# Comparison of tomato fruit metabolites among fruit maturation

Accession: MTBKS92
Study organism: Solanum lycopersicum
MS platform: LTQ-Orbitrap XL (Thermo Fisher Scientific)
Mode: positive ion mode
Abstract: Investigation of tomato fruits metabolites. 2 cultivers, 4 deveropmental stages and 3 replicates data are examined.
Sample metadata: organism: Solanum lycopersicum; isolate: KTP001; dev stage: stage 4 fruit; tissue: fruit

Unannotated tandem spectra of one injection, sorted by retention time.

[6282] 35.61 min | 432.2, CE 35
[267.0,0.04]; [281.1,0.08]; [369.2,0.06]; [387.0,1.00]

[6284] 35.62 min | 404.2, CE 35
[387.0,1.00]

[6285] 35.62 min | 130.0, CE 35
[83.8,0.29]; [129.8,1.00]

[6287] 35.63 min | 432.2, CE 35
[267.1,0.04]; [281.1,0.08]; [369.1,0.06]; [387.0,1.00]

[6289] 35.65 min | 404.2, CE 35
[387.0,1.00]

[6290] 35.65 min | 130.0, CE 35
[83.8,0.28]; [129.9,1.00]

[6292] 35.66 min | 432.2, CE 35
[267.1,0.04]; [281.0,0.06]; [369.1,0.05]; [387.0,1.00]

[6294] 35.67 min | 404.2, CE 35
[387.0,1.00]

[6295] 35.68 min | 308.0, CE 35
[201.9,0.16]; [207.9,0.04]; [209.0,0.04]; [243.9,0.57]; [245.0,0.08]; [265.8,0.45]; [279.9,1.00]; [290.0,0.11]; [291.0,0.04]; [307.9,0.99]

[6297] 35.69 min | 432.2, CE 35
[267.0,0.04]; [281.0,0.08]; [369.1,0.06]; [386.9,1.00]

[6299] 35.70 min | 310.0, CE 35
[113.9,0.03]; [201.9,0.04]; [203.9,0.09]; [209.0,0.03]; [243.9,0.15]; [245.1,0.03]; [246.0,0.36]; [246.9,0.03]; [267.8,0.41]; [281.9,0.93]; [292.1,0.10]; [293.1,0.03]; [309.9,1.00]

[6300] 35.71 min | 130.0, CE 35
[83.8,0.25]; [129.9,1.00]
